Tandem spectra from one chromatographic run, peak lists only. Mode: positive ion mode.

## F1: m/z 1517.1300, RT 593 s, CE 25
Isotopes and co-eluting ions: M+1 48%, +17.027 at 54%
peaks:
- [86.0968, 4]
- [184.0728, 100]
- [185.0764, 7]
- [732.5528, 3]
- [733.5559, 2]
- [758.5678, 6]
- [759.5712, 6]
- [784.5836, 2]
- [785.5871, 3]
- [1517.1324, 4]

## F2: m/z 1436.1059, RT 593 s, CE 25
peaks:
- [86.0968, 3]
- [184.0728, 100]
- [690.5420, 4]
- [716.5577, 7]
- [720.5522, 9]
- [746.5681, 5]
- [1436.1024, 4]

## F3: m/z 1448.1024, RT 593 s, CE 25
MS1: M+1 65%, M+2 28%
peaks:
- [86.0967, 3]
- [184.0728, 100]
- [690.5416, 5]
- [716.5575, 5]
- [732.5520, 7]
- [758.5674, 6]
- [1448.1022, 3]

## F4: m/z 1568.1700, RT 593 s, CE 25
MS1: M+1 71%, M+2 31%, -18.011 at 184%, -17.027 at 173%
peaks:
- [86.0968, 4]
- [184.0728, 100]
- [185.0764, 3]
- [198.0885, 2]
- [784.5829, 18]
- [1568.1589, 4]

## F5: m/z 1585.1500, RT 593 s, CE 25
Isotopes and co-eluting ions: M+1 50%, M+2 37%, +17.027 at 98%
peaks:
- [86.0967, 4]
- [184.0728, 100]
- [185.0764, 6]
- [766.5728, 3]
- [767.5764, 2]
- [792.5878, 2]
- [793.5916, 2]
- [818.6036, 7]
- [819.6069, 8]

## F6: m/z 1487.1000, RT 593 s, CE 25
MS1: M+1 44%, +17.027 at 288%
peaks:
- [86.0967, 3]
- [184.0728, 100]
- [185.0764, 7]
- [720.5524, 7]
- [721.5552, 7]
- [766.5724, 3]
- [767.5759, 4]

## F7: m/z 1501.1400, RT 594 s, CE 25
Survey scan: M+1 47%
peaks:
- [86.0968, 3]
- [184.0728, 100]
- [185.0764, 7]
- [716.5576, 6]
- [717.5608, 5]
- [784.5831, 7]
- [785.5868, 7]
- [1501.1360, 4]

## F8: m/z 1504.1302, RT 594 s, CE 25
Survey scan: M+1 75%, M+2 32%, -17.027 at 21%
peaks:
- [86.0968, 4]
- [184.0728, 100]
- [720.5527, 3]
- [746.5679, 8]
- [758.5676, 9]
- [784.5837, 3]
- [1504.1295, 4]

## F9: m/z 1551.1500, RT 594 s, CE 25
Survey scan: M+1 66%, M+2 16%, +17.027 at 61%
peaks:
- [86.0968, 4]
- [184.0728, 100]
- [185.0764, 6]
- [766.5729, 3]
- [767.5757, 3]
- [784.5832, 4]
- [785.5870, 4]
- [1551.1538, 2]

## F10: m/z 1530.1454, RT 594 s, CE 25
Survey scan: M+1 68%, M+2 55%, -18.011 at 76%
peaks:
- [86.0968, 4]
- [184.0728, 100]
- [746.5677, 10]
- [784.5831, 10]
- [1530.1434, 3]

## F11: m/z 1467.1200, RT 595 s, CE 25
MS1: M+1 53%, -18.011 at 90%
peaks:
- [86.0968, 3]
- [184.0729, 100]
- [185.0765, 8]
- [720.5528, 6]
- [721.5558, 6]
- [746.5681, 6]
- [747.5715, 6]
- [1467.1179, 5]

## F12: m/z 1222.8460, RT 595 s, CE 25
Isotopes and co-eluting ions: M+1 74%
peaks:
- [184.0725, 8]
- [563.2267, 14]
- [619.2902, 11]
- [675.3464, 14]
- [729.2861, 11]
- [731.4158, 16]
- [785.3579, 8]
- [787.4847, 6]
- [899.6054, 6]
- [1222.8472, 100]

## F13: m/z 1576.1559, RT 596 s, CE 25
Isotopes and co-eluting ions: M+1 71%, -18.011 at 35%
peaks:
- [86.0968, 4]
- [184.0728, 100]
- [185.0764, 2]
- [198.0885, 2]
- [758.5670, 2]
- [784.5834, 4]
- [792.5886, 5]
- [818.6041, 4]
- [1576.1631, 2]

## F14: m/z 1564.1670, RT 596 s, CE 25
peaks:
- [86.0968, 4]
- [184.0728, 100]
- [198.0885, 2]
- [746.5679, 7]
- [818.6038, 13]
- [1564.1653, 2]

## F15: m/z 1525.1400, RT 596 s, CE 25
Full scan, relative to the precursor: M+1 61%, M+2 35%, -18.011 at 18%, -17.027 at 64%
peaks:
- [86.0968, 4]
- [184.0728, 100]
- [185.0765, 6]
- [758.5677, 5]
- [759.5711, 5]
- [766.5731, 4]
- [767.5761, 5]
- [1525.1384, 3]

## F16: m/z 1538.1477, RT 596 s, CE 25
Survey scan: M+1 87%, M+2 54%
peaks:
- [86.0968, 4]
- [184.0727, 100]
- [746.5680, 9]
- [792.5884, 10]
- [1538.1479, 3]

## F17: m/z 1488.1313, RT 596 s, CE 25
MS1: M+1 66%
peaks:
- [86.0968, 4]
- [184.0728, 100]
- [185.0764, 3]
- [599.5015, 2]
- [716.5585, 2]
- [742.5727, 7]
- [746.5677, 7]
- [772.5846, 2]
- [1488.1332, 4]

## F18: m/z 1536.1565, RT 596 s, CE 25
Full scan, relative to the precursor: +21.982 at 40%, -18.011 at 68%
peaks:
- [86.0968, 4]
- [184.0728, 100]
- [185.0764, 11]
- [186.0773, 3]
- [768.5692, 2]
- [788.5477, 3]
- [818.6045, 3]
- [819.6074, 4]
- [820.6089, 3]
- [1536.1554, 3]

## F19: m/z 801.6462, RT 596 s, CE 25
peaks:
- [86.0968, 4]
- [184.0729, 100]

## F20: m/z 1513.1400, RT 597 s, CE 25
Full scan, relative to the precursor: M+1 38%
peaks:
- [86.0968, 3]
- [184.0729, 100]
- [185.0765, 6]
- [746.5684, 7]
- [747.5715, 7]
- [766.5732, 6]
- [767.5762, 7]
- [1513.1368, 3]

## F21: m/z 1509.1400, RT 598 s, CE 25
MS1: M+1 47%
peaks:
- [86.0968, 4]
- [184.0728, 100]
- [185.0764, 7]
- [716.5577, 4]
- [717.5606, 3]
- [792.5886, 4]
- [793.5925, 4]
- [1509.1411, 2]

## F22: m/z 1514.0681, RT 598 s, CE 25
peaks:
- [86.0968, 4]
- [184.0727, 100]
- [185.0764, 10]
- [385.2730, 3]
- [625.5179, 5]
- [746.5683, 3]
- [747.5718, 4]
- [766.5728, 6]
- [767.5764, 4]
- [768.5774, 3]

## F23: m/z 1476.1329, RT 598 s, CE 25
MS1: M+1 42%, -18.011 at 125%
peaks:
- [86.0967, 3]
- [184.0728, 100]
- [185.0764, 4]
- [692.5571, 9]
- [784.5831, 5]
- [1476.1302, 4]

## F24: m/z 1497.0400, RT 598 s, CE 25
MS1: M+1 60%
peaks:
- [93.0702, 5]
- [184.0729, 36]
- [185.0766, 6]
- [279.2677, 7]
- [364.2602, 42]
- [365.2639, 11]
- [385.2727, 100]
- [386.2763, 40]
- [607.5076, 7]
- [608.5104, 6]

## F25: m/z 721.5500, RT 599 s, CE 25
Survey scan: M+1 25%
peaks:
- [86.0968, 3]
- [184.0729, 100]
- [185.0765, 18]
- [186.0773, 4]
- [721.5588, 5]

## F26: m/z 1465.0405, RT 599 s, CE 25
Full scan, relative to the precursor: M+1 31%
peaks:
- [184.0728, 100]
- [185.0764, 11]
- [364.2604, 4]
- [385.2727, 9]
- [386.2763, 4]
- [575.5023, 11]
- [576.5056, 9]
- [716.5573, 4]
- [717.5605, 5]
- [718.5694, 4]

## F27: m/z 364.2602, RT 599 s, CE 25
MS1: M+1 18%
peaks:
- [266.2835, 80]
- [364.2600, 100]

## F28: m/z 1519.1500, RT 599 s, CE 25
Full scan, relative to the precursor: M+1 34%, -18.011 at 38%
peaks:
- [86.0968, 4]
- [184.0728, 100]
- [185.0764, 7]
- [198.0886, 2]
- [746.5681, 6]
- [747.5715, 6]
- [772.5838, 6]
- [773.5867, 6]
- [1519.1473, 4]

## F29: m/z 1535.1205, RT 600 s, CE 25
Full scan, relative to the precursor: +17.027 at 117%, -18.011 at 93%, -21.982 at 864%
peaks:
- [86.0968, 4]
- [184.0728, 100]
- [185.0764, 10]
- [186.0774, 3]
- [742.5731, 3]
- [743.5751, 2]
- [768.5779, 2]
- [792.5887, 3]
- [793.5925, 3]

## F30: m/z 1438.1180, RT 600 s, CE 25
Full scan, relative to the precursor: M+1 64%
peaks:
- [86.0968, 3]
- [184.0728, 100]
- [692.5574, 16]
- [746.5679, 8]
- [1438.1167, 5]

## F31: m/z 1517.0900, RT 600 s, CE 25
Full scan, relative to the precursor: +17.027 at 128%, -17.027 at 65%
peaks:
- [86.0968, 5]
- [146.9815, 6]
- [184.0729, 100]
- [185.0765, 12]
- [186.0775, 4]
- [585.4841, 5]
- [709.4767, 4]
- [710.4803, 4]
- [768.5557, 12]
- [769.5565, 11]

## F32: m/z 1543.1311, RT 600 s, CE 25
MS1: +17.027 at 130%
peaks:
- [86.0968, 4]
- [184.0729, 100]
- [185.0765, 11]
- [186.0774, 3]
- [758.5679, 2]
- [785.5864, 2]
- [793.5931, 2]
- [794.5895, 3]
- [795.5898, 2]
- [1543.1482, 3]

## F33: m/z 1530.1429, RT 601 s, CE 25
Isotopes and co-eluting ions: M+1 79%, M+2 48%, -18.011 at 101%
peaks:
- [86.0968, 3]
- [184.0729, 100]
- [746.5681, 11]
- [784.5834, 11]
- [1530.1450, 4]

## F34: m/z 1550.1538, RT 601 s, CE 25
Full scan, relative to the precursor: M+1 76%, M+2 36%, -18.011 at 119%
peaks:
- [86.0968, 4]
- [184.0729, 100]
- [746.5681, 2]
- [758.5677, 3]
- [766.5731, 4]
- [784.5834, 4]
- [792.5886, 3]
- [804.5889, 2]
- [1550.1523, 2]

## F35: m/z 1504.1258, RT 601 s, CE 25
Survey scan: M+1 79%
peaks:
- [86.0968, 3]
- [184.0728, 100]
- [746.5680, 10]
- [758.5676, 10]
- [1504.1310, 4]

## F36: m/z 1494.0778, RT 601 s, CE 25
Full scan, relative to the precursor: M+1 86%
peaks:
- [86.0968, 3]
- [184.0728, 100]
- [185.0765, 6]
- [746.5679, 17]
- [747.5712, 7]
- [748.5741, 4]

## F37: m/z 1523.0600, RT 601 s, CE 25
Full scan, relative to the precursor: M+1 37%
peaks:
- [81.0703, 5]
- [93.0702, 5]
- [184.0730, 42]
- [185.0766, 6]
- [364.2603, 19]
- [365.2639, 5]
- [385.2727, 100]
- [386.2763, 39]
- [390.2759, 22]
- [391.2794, 7]

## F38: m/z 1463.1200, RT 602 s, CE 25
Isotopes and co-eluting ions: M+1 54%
peaks:
- [86.0968, 3]
- [184.0728, 100]
- [185.0764, 7]
- [716.5579, 6]
- [717.5609, 6]
- [746.5681, 7]
- [747.5715, 7]
- [1463.1221, 4]

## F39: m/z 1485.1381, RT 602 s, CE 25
peaks:
- [86.0968, 4]
- [184.0729, 100]
- [185.0765, 8]
- [198.0885, 2]
- [692.5580, 4]
- [693.5613, 3]
- [718.5714, 3]
- [719.5753, 3]
- [793.5922, 2]
- [1485.1411, 3]

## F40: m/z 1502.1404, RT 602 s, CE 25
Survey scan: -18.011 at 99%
peaks:
- [86.0968, 3]
- [184.0729, 100]
- [185.0765, 6]
- [692.5576, 2]
- [717.5608, 2]
- [718.5716, 6]
- [784.5834, 4]
- [785.5860, 2]
- [1502.1429, 3]

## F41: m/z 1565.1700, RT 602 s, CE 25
peaks:
- [86.0968, 4]
- [184.0728, 100]
- [185.0765, 6]
- [198.0886, 2]
- [772.5837, 5]
- [773.5870, 4]
- [792.5889, 5]
- [793.5925, 5]
- [1565.1687, 3]

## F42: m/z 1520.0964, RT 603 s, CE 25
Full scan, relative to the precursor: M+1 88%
peaks:
- [86.0968, 3]
- [184.0729, 100]
- [185.0765, 7]
- [746.5682, 6]
- [747.5713, 4]
- [772.5838, 9]
- [773.5866, 4]

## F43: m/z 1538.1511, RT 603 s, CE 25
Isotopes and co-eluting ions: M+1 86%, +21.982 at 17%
peaks:
- [86.0968, 4]
- [184.0728, 100]
- [746.5681, 8]
- [766.5730, 2]
- [772.5834, 2]
- [792.5884, 8]
- [1538.1498, 2]

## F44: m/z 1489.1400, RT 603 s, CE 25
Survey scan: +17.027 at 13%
peaks:
- [86.0968, 4]
- [184.0728, 100]
- [185.0764, 6]
- [716.5579, 4]
- [717.5608, 4]
- [746.5681, 2]
- [747.5715, 2]
- [772.5836, 4]
- [773.5869, 5]
- [1489.1376, 3]

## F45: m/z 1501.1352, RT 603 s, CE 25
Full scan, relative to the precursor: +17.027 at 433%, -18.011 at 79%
peaks:
- [86.0968, 3]
- [184.0729, 100]
- [185.0765, 6]
- [716.5575, 5]
- [717.5605, 4]
- [784.5834, 5]
- [785.5869, 5]
- [1501.1351, 4]

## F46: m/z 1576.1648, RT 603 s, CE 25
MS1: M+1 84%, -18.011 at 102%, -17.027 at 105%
peaks:
- [86.0967, 4]
- [184.0728, 100]
- [198.0886, 2]
- [784.5831, 7]
- [792.5884, 7]
- [1576.1620, 2]

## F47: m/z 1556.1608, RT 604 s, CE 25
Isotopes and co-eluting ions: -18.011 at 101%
peaks:
- [86.0968, 4]
- [184.0728, 100]
- [198.0886, 2]
- [746.5679, 4]
- [772.5836, 8]
- [784.5832, 7]
- [810.5989, 4]
- [1556.1609, 3]

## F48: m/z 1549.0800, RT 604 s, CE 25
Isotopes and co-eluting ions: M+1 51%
peaks:
- [184.0729, 72]
- [185.0765, 11]
- [385.2727, 100]
- [386.2764, 37]
- [390.2760, 43]
- [391.2793, 13]
- [633.5236, 7]
- [634.5261, 7]
- [773.5892, 6]
- [774.5820, 7]

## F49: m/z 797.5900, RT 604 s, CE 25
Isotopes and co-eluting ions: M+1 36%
peaks:
- [86.0968, 4]
- [184.0728, 100]
- [185.0764, 13]
- [656.5081, 2]
- [754.4852, 3]
- [797.5879, 6]

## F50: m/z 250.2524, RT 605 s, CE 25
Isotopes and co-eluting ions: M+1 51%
peaks:
- [82.0656, 2]
- [250.2522, 100]

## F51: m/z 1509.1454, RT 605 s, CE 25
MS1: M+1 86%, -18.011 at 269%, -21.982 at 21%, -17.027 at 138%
peaks:
- [86.0968, 3]
- [184.0728, 100]
- [185.0764, 6]
- [716.5574, 5]
- [717.5604, 5]
- [792.5882, 5]
- [793.5923, 6]
- [1509.1442, 3]

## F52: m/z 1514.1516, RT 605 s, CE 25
peaks:
- [86.0968, 4]
- [184.0728, 100]
- [185.0764, 2]
- [742.5726, 6]
- [768.5853, 2]
- [772.5834, 11]
- [1514.1509, 3]

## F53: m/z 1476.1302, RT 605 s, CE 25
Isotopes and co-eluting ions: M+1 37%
peaks:
- [86.0968, 3]
- [184.0728, 100]
- [185.0763, 3]
- [718.5722, 10]
- [758.5674, 6]
- [1476.1295, 4]

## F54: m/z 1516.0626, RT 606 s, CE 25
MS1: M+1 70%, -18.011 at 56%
peaks:
- [86.0968, 3]
- [184.0728, 100]
- [185.0765, 7]
- [385.2727, 15]
- [390.2760, 5]
- [601.5177, 23]
- [742.5705, 3]
- [744.5865, 5]
- [772.5831, 4]
- [773.5873, 3]

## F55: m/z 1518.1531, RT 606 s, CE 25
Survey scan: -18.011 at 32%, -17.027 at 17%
peaks:
- [86.0968, 4]
- [184.0728, 100]
- [601.5172, 2]
- [602.5209, 2]
- [746.5682, 10]
- [772.5833, 10]
- [1518.1454, 4]

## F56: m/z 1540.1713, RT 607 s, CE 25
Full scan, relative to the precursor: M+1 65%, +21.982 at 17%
peaks:
- [86.0968, 4]
- [184.0728, 100]
- [185.0764, 3]
- [198.0885, 2]
- [768.5879, 11]
- [772.5834, 6]
- [1540.1630, 3]

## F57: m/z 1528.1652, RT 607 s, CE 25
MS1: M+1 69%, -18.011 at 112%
peaks:
- [86.0968, 4]
- [184.0728, 100]
- [185.0764, 3]
- [198.0885, 2]
- [718.5724, 10]
- [810.5989, 6]
- [1528.1617, 3]

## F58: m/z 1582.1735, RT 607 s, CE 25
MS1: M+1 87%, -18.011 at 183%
peaks:
- [86.0968, 4]
- [184.0729, 100]
- [772.5835, 10]
- [810.5990, 10]
- [1582.1755, 3]

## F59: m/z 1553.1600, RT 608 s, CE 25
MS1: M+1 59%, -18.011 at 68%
peaks:
- [86.0968, 4]
- [184.0728, 100]
- [185.0764, 7]
- [198.0885, 2]
- [768.5882, 3]
- [769.5909, 3]
- [811.6021, 2]
- [1553.1691, 3]

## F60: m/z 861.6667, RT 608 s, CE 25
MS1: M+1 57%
peaks:
- [86.0968, 4]
- [184.0729, 100]
- [185.0764, 5]

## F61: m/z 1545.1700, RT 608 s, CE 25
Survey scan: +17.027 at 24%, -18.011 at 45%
peaks:
- [86.0968, 4]
- [184.0728, 100]
- [185.0764, 7]
- [198.0885, 2]
- [772.5834, 11]
- [773.5867, 11]
- [1545.1626, 4]

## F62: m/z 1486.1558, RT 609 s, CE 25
peaks:
- [86.0968, 3]
- [184.0728, 100]
- [198.0885, 2]
- [718.5727, 9]
- [744.5870, 2]
- [768.5883, 9]
- [1486.1515, 4]

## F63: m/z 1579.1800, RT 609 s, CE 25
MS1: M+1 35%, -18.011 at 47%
peaks:
- [86.0968, 4]
- [184.0728, 100]
- [185.0764, 7]
- [198.0885, 2]
- [768.5886, 5]
- [769.5912, 5]
- [810.5995, 3]
- [811.6027, 3]
- [1579.1832, 3]

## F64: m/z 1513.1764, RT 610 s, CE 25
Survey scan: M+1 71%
peaks:
- [86.0968, 4]
- [184.0728, 100]
- [185.0764, 7]
- [198.0886, 2]
- [718.5730, 4]
- [719.5768, 3]
- [769.5917, 2]
- [794.6034, 3]
- [795.6069, 4]
- [1513.1715, 3]

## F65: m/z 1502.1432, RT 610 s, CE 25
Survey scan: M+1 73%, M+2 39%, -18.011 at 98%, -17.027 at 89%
peaks:
- [86.0967, 4]
- [184.0728, 100]
- [185.0764, 2]
- [198.0884, 2]
- [718.5728, 8]
- [784.5833, 5]
- [1502.1476, 3]

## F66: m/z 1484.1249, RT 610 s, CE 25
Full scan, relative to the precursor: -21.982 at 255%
peaks:
- [86.0968, 4]
- [184.0728, 100]
- [716.5578, 3]
- [718.5728, 4]
- [742.5729, 8]
- [768.5884, 6]
- [1484.1390, 3]

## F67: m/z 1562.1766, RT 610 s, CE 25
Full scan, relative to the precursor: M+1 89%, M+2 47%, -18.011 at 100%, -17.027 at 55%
peaks:
- [86.0968, 4]
- [184.0728, 100]
- [198.0886, 2]
- [768.5885, 9]
- [794.6035, 9]
- [1562.1840, 2]

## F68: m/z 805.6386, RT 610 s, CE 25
peaks:
- [86.0968, 4]
- [124.9998, 2]
- [184.0728, 100]
- [185.0764, 11]

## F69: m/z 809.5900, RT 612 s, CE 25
peaks:
- [86.0968, 4]
- [184.0729, 100]
- [185.0764, 11]
- [186.0774, 3]
- [809.5911, 4]

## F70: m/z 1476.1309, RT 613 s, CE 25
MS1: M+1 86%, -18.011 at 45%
peaks:
- [86.0968, 3]
- [184.0728, 100]
- [704.5568, 3]
- [718.5727, 5]
- [734.5677, 3]
- [742.5732, 3]
- [758.5671, 3]
- [772.5831, 3]
- [1476.1329, 5]

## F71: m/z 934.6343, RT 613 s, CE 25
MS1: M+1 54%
peaks:
- [81.0703, 3]
- [93.0701, 3]
- [95.0858, 5]
- [109.1012, 3]
- [121.1011, 3]
- [205.1948, 4]
- [271.2411, 4]
- [286.9894, 4]
- [341.3042, 49]
- [629.5486, 100]

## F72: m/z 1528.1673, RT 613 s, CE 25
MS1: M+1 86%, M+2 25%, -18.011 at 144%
peaks:
- [86.0968, 4]
- [184.0728, 100]
- [185.0764, 3]
- [198.0885, 2]
- [718.5726, 5]
- [734.5673, 2]
- [744.5878, 2]
- [794.6040, 4]
- [810.5987, 3]
- [1528.1636, 3]

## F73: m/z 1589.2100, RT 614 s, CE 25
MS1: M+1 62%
peaks:
- [86.0967, 4]
- [184.0728, 100]
- [185.0764, 6]
- [198.0885, 2]
- [794.6038, 9]
- [795.6069, 9]

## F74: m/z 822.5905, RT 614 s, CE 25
peaks:
- [86.0968, 4]
- [184.0728, 100]
- [185.0764, 15]
- [186.0773, 5]

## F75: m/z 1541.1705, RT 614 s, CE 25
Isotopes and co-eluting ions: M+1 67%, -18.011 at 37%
peaks:
- [86.0967, 4]
- [184.0728, 100]
- [185.0764, 8]
- [198.0885, 2]
- [768.5885, 3]
- [769.5917, 3]
- [773.5864, 2]
- [794.6039, 3]
- [795.6069, 3]
- [1541.1732, 3]

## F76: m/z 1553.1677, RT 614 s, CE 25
peaks:
- [86.0967, 4]
- [184.0727, 100]
- [185.0764, 7]
- [718.5724, 4]
- [719.5764, 3]
- [835.6021, 2]
- [1553.1677, 3]

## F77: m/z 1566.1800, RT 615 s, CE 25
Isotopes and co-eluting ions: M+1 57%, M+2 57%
peaks:
- [86.0968, 4]
- [184.0728, 100]
- [185.0764, 3]
- [198.0885, 2]
- [772.5834, 5]
- [794.6038, 9]
- [1566.1808, 3]

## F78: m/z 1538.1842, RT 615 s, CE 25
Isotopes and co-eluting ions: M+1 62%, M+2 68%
peaks:
- [86.0968, 4]
- [184.0728, 100]
- [185.0764, 3]
- [198.0885, 2]
- [718.5728, 3]
- [744.5877, 5]
- [794.6035, 6]
- [820.6193, 3]
- [1538.1792, 3]

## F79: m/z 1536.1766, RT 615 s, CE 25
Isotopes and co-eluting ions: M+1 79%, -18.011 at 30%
peaks:
- [86.0968, 4]
- [184.0728, 100]
- [198.0885, 2]
- [742.5728, 4]
- [768.5884, 6]
- [794.6033, 9]
- [1536.1674, 3]

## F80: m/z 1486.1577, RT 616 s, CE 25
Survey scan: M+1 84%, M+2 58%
peaks:
- [86.0968, 3]
- [184.0728, 100]
- [198.0885, 2]
- [718.5726, 9]
- [744.5872, 3]
- [768.5881, 7]
- [1486.1527, 3]

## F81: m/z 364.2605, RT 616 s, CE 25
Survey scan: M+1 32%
peaks:
- [266.2835, 77]
- [364.2599, 100]

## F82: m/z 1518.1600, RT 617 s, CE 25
peaks:
- [86.0968, 4]
- [184.0729, 100]
- [185.0764, 6]
- [734.5681, 3]
- [746.5745, 2]
- [772.5827, 2]
- [784.5836, 3]
- [794.5972, 4]
- [1518.1578, 3]

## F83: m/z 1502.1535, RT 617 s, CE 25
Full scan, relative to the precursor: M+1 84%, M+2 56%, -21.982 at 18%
peaks:
- [86.0968, 3]
- [184.0728, 100]
- [718.5729, 11]
- [784.5834, 6]
- [1502.1493, 3]

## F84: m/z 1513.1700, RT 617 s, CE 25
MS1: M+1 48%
peaks:
- [86.0968, 3]
- [184.0728, 100]
- [185.0765, 7]
- [198.0886, 2]
- [718.5734, 5]
- [719.5765, 4]
- [744.5884, 2]
- [794.6039, 4]
- [795.6072, 5]
- [1513.1731, 3]

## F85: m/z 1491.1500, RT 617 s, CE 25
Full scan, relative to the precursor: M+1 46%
peaks:
- [86.0968, 3]
- [184.0728, 100]
- [185.0764, 7]
- [625.5175, 4]
- [626.5211, 4]
- [718.5730, 6]
- [719.5764, 5]
- [772.5831, 3]
- [773.5867, 3]
- [1491.1510, 4]

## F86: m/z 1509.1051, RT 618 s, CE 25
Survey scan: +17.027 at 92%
peaks:
- [86.0968, 3]
- [184.0729, 100]
- [185.0765, 7]
- [784.5837, 7]
- [785.5869, 8]
- [834.5991, 2]
- [835.6013, 3]

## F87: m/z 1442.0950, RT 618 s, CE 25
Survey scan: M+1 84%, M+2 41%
peaks:
- [86.0968, 2]
- [184.0729, 100]
- [627.5315, 3]
- [718.5738, 21]

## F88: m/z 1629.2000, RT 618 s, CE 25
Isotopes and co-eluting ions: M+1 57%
peaks:
- [86.0968, 4]
- [184.0729, 100]
- [185.0764, 6]
- [794.6037, 5]
- [795.6072, 5]
- [834.5991, 3]
- [835.6022, 3]

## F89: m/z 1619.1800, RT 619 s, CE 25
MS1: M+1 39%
peaks:
- [86.0968, 4]
- [184.0729, 100]
- [185.0765, 6]
- [784.5831, 6]
- [785.5870, 5]
- [834.5992, 6]
- [835.6022, 6]
- [1619.1810, 2]

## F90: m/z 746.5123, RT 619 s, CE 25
peaks:
- [86.0968, 3]
- [184.0728, 100]
- [185.0764, 11]
- [186.0774, 4]
- [703.4669, 3]

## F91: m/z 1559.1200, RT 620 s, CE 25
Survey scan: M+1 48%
peaks:
- [86.0967, 3]
- [184.0729, 100]
- [185.0765, 7]
- [834.5988, 11]
- [835.6019, 12]

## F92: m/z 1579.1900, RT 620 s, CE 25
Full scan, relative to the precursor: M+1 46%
peaks:
- [86.0968, 4]
- [184.0729, 100]
- [185.0765, 7]
- [744.5888, 5]
- [745.5919, 4]
- [834.5994, 2]
- [835.6021, 3]
- [1579.1848, 2]

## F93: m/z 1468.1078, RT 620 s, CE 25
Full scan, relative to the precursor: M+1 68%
peaks:
- [86.0968, 2]
- [184.0729, 100]
- [185.0762, 2]
- [361.2730, 3]
- [601.5181, 5]
- [602.5212, 8]
- [603.5249, 4]
- [718.5737, 4]
- [744.5883, 17]

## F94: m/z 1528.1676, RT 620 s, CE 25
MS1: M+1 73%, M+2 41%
peaks:
- [86.0968, 3]
- [184.0729, 100]
- [718.5729, 3]
- [744.5886, 7]
- [784.5836, 4]
- [1528.1635, 3]

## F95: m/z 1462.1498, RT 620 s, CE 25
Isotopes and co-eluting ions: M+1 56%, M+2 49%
peaks:
- [86.0968, 3]
- [184.0728, 100]
- [185.0764, 2]
- [198.0885, 2]
- [718.5726, 9]
- [744.5881, 9]
- [1462.1521, 4]

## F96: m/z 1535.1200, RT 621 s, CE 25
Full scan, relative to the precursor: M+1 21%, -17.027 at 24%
peaks:
- [86.0967, 3]
- [184.0728, 100]
- [185.0764, 7]
- [784.5832, 3]
- [785.5876, 3]
- [810.5991, 5]
- [811.6025, 6]

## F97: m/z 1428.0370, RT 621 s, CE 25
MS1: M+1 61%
peaks:
- [95.0858, 3]
- [184.0729, 34]
- [203.1791, 3]
- [311.2575, 3]
- [361.2728, 37]
- [364.2602, 20]
- [563.5019, 100]
- [583.5070, 5]
- [613.5178, 7]
- [704.5552, 9]

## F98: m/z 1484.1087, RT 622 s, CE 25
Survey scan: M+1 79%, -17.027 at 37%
peaks:
- [86.0968, 2]
- [184.0729, 100]
- [734.5678, 10]
- [760.5837, 10]

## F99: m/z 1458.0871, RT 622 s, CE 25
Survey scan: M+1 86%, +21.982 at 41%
peaks:
- [86.0968, 2]
- [184.0728, 100]
- [734.5676, 22]

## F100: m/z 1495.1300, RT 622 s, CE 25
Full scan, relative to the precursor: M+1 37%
peaks:
- [86.0968, 3]
- [184.0728, 100]
- [185.0764, 7]
- [734.5678, 4]
- [735.5711, 4]
- [744.5878, 3]
- [745.5923, 3]
- [760.5833, 4]
- [761.5867, 4]
- [1495.1469, 3]

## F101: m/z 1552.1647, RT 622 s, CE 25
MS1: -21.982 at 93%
peaks:
- [86.0968, 4]
- [184.0728, 100]
- [718.5723, 3]
- [734.5681, 2]
- [818.6036, 2]
- [1552.1674, 2]

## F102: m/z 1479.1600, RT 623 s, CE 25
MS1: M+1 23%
peaks:
- [86.0968, 3]
- [184.0728, 100]
- [185.0764, 7]
- [198.0886, 2]
- [613.5178, 2]
- [734.5679, 4]
- [735.5715, 4]
- [744.5883, 6]
- [745.5920, 6]
- [1479.1519, 4]

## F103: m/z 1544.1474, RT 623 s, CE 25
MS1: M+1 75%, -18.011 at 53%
peaks:
- [86.0968, 3]
- [184.0728, 100]
- [734.5677, 8]
- [810.5988, 8]
- [1544.1625, 4]

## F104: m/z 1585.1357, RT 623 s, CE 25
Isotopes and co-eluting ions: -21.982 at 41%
peaks:
- [86.0968, 3]
- [184.0729, 100]
- [185.0765, 7]
- [792.5898, 2]
- [793.5926, 2]
- [834.5998, 5]
- [835.6020, 6]
- [861.6164, 3]

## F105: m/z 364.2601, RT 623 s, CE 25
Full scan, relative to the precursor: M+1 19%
peaks:
- [266.2836, 87]
- [364.2601, 100]

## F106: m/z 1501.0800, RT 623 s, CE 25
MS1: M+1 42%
peaks:
- [184.0729, 74]
- [361.2728, 38]
- [362.2762, 13]
- [364.2603, 39]
- [365.2635, 11]
- [387.2883, 100]
- [388.2919, 41]
- [390.2759, 20]
- [609.5226, 12]
- [610.5265, 11]

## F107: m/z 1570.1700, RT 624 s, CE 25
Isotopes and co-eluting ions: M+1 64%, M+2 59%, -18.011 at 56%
peaks:
- [86.0968, 4]
- [184.0728, 100]
- [185.0764, 2]
- [734.5679, 7]
- [760.5839, 2]
- [810.5992, 2]
- [836.6135, 7]
- [1570.1749, 3]

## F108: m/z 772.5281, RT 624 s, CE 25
peaks:
- [86.0968, 3]
- [184.0729, 100]
- [185.0764, 3]

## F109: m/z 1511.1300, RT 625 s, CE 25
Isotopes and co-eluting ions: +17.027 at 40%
peaks:
- [86.0968, 3]
- [184.0729, 100]
- [185.0765, 7]
- [760.5838, 9]
- [761.5868, 9]

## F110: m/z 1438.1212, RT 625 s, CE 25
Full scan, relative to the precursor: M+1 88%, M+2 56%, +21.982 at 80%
peaks:
- [86.0968, 3]
- [184.0728, 100]
- [704.5574, 11]
- [734.5678, 12]
- [1438.1188, 4]

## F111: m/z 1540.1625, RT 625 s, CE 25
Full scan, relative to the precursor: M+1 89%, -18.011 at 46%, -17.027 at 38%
peaks:
- [86.0968, 4]
- [184.0729, 100]
- [198.0885, 2]
- [734.5677, 4]
- [806.6037, 6]
- [1540.1676, 3]

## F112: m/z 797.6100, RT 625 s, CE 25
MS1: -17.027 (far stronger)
peaks:
- [86.0968, 4]
- [184.0729, 100]
- [185.0765, 18]
- [186.0775, 12]
- [797.6182, 4]

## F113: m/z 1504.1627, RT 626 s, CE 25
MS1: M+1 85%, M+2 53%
peaks:
- [86.0968, 4]
- [184.0728, 100]
- [185.0764, 3]
- [198.0886, 2]
- [734.5679, 3]
- [744.5883, 7]
- [760.5835, 4]
- [770.6028, 4]
- [1504.1630, 3]

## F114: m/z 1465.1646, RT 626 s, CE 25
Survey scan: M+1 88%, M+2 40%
peaks:
- [86.0968, 3]
- [184.0728, 100]
- [185.0765, 3]
- [731.6028, 4]
- [734.5679, 7]
- [1465.1508, 3]

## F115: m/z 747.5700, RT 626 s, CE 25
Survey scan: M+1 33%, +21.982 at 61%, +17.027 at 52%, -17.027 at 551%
peaks:
- [86.0968, 3]
- [184.0729, 100]
- [185.0765, 20]
- [186.0774, 7]

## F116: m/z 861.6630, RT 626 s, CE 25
peaks:
- [86.0968, 4]
- [124.9998, 2]
- [184.0729, 100]
- [185.0765, 7]

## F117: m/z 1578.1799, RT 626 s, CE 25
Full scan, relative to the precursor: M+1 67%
peaks:
- [86.0968, 4]
- [184.0729, 100]
- [198.0885, 2]
- [734.5674, 2]
- [760.5835, 6]
- [818.6038, 7]
- [844.6193, 2]
- [1578.1820, 3]

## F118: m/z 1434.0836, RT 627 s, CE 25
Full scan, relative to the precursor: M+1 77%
peaks:
- [86.0968, 2]
- [184.0728, 100]
- [734.5677, 11]
- [760.5831, 10]

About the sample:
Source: Homo sapiens
Acquired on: ABI Sciex 6600 TripleTOF
Study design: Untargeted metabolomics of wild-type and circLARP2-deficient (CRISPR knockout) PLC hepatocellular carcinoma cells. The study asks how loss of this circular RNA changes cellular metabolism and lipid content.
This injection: genotype: wild type; material: Cultured cells; strain: PLC/PRF/5 (PLC) hepatocellular carcinoma cell line; chromatography: HILIC; ACQUITY UPLC BEH Amide (100 x 2.1mm,1.7um)
Project: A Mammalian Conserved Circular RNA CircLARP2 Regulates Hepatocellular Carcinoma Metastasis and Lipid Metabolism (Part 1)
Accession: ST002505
